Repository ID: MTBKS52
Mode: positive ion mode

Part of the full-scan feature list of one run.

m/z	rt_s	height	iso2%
138.970	877	1.9e1	-
448.246	877	1.9e1	-
165.984	877	1.8e1	-
688.659	877	1.3e1	-
664.675	877	1.0e1	-
141.976	878	4.4e1	-
562.519	878	3.6e1	-
576.551	878	2.8e1	-
157.084	878	2.2e1	-
648.623	878	2.1e1	-
641.581	878	7.1e0	-
139.985	878	5.9e1	-
484.475	878	1.8e1	-
591.542	878	1.5e1	-
586.506	878	1.3e1	-
507.261	879	4.7e1	-
641.581	879	7.1e0	-
534.496	879	2.3e1	-
302.976	879	1.6e1	-
658.621	879	1.2e1	-
623.639	879	1.2e1	-
635.619	879	1.2e1	-
146.977	879	1.1e1	-
313.266	880	5.7e1	-
182.958	880	4.3e1	-
592.575	880	2.9e1	-
547.489	880	1.3e1	-
101.006	880	1.1e1	-
414.385	880	1.1e1	-
184.980	881	6.7e1	-
504.451	881	2.8e1	-
566.560	881	2.7e1	-
311.256	881	2.6e1	-
634.608	881	2.5e1	-
498.503	881	1.7e1	-
537.514	881	1.2e1	-
686.661	881	1.2e1	-
465.248	881	5.4e1	-
468.447	881	3.5e1	-
223.983	881	2.9e1	-
574.534	881	2.7e1	-
478.431	881	2.2e1	-
270.089	881	1.1e1	-
631.593	881	1.1e1	-
114.013	881	1.1e1	-
539.535	881	1.1e1	-
113.961	881	1.0e1	-
651.641	881	1.0e1	-
540.531	882	3.2e1	-
186.976	882	3.1e1	-
541.195	882	2.5e1	-
630.580	882	2.0e1	-
650.647	882	1.5e1	-
165.990	882	1.2e1	-
490.423	882	1.2e1	-
117.960	882	1.0e1	-
480.449	882	3.2e1	-
560.503	882	2.2e1	-
470.464	882	2.0e1	-
466.260	882	1.3e1	-
112.516	883	3.0e1	-
566.553	883	3.2e1	-
564.542	883	2.7e1	-
311.250	883	2.3e1	-
526.525	883	2.2e1	-
586.530	883	1.3e1	-
649.651	883	1.0e1	-
156.988	883	9.1e0	-
449.256	883	7.1e0	-
508.479	884	3.8e1	-
568.556	884	2.1e1	-
597.591	884	1.6e1	-
506.261	884	1.4e1	-
313.269	884	5.3e1	-
522.499	884	3.1e1	-
518.458	884	2.8e1	-
596.599	884	2.7e1	-
576.526	884	2.7e1	-
145.949	884	2.5e1	-
512.511	884	2.5e1	-
142.990	884	2.1e1	-
464.421	884	2.0e1	-
589.534	884	1.3e1	-
519.473	884	1.2e1	-
618.584	885	3.3e1	-
552.543	885	3.2e1	-
467.270	885	1.4e1	-
550.521	885	4.2e1	-
634.617	885	3.0e1	-
138.976	885	1.7e1	-
110.015	885	1.5e1	-
141.980	886	4.5e1	-
643.601	886	1.2e1	-
492.448	886	3.1e1	-
560.513	886	2.3e1	-
575.515	886	1.3e1	-
465.258	887	4.2e1	-
244.888	887	1.6e1	-
579.553	887	1.5e1	-
302.972	887	1.3e1	-
453.783	887	1.3e1	-
270.091	887	1.2e1	-
447.244	887	5.0e1	-
594.588	887	3.6e1	-
630.577	887	2.3e1	-
512.502	887	2.1e1	-
632.596	888	2.6e1	-
495.465	888	2.4e1	-
607.593	888	2.3e1	-
623.611	888	1.3e1	-
466.252	888	1.2e1	-
663.438	888	8.1e0	-
443.340	888	8.0e0	-
484.474	888	2.3e1	-
593.576	888	2.1e1	-
664.667	888	1.5e1	-
511.484	888	1.4e1	-
547.490	888	1.2e1	-
499.506	888	9.1e0	-
508.474	889	4.4e1	-
562.529	889	3.9e1	-
602.562	889	2.6e1	-
142.988	889	2.6e1	-
640.553	889	1.1e1	-
604.572	889	3.0e1	-
508.276	889	1.6e1	-
440.412	889	1.0e1	-
137.963	889	8.3e0	-
608.601	890	3.6e1	-
182.960	890	3.5e1	-
576.544	890	3.1e1	-
648.620	890	2.1e1	-
660.630	890	2.0e1	-
521.484	890	2.0e1	-
469.457	890	1.5e1	-
690.677	890	1.5e1	-
243.880	890	5.6e1	-
552.534	890	4.0e1	-
540.538	890	3.0e1	-
507.265	891	5.4e1	-
624.630	891	2.3e1	-
714.674	891	1.1e1	-
592.566	891	4.0e1	-
492.447	891	3.3e1	-
646.608	891	2.8e1	-
616.576	891	2.7e1	-
603.548	891	2.4e1	-
144.978	891	2.3e1	-
614.558	891	2.1e1	-
692.714	891	1.6e1	-
512.509	892	2.8e1	-
110.018	892	1.5e1	-
504.440	892	1.9e1	-
615.571	892	1.4e1	-
178.983	892	1.2e1	-
639.136	892	1.0e1	-
505.242	893	5.0e1	-
510.497	893	4.7e1	-
586.520	893	2.3e1	-
100.010	893	2.1e1	-
563.524	893	2.0e1	-
534.492	893	4.6e1	-
482.458	893	4.1e1	-
636.639	893	3.7e1	-
532.476	893	3.6e1	-
145.950	893	2.7e1	-
572.508	893	2.1e1	-
355.288	893	1.3e1	-
618.593	894	3.4e1	-
621.599	894	2.0e1	-
156.989	894	9.1e0	-
508.482	894	4.6e1	-
568.584	894	2.8e1	-
664.666	894	1.9e1	-
456.450	894	1.9e1	-
588.534	895	2.3e1	-
525.509	895	2.0e1	-
143.067	895	1.4e1	-
117.957	895	1.1e1	-
620.609	896	3.8e1	-
604.574	896	3.3e1	-
101.005	896	1.5e1	-
506.464	896	4.4e1	-
622.618	896	4.1e1	-
526.525	896	3.1e1	-
646.621	896	2.8e1	-
113.958	896	1.4e1	-
631.587	896	1.3e1	-
496.483	897	4.3e1	-
552.543	897	4.2e1	-
484.477	897	3.2e1	-
245.875	897	3.0e1	-
674.639	897	2.5e1	-
658.617	897	2.4e1	-
100.959	897	1.5e1	-
524.504	897	4.9e1	-
677.660	897	1.1e1	-
644.605	898	2.8e1	-
470.472	898	2.3e1	-
183.955	898	9.0e0	-
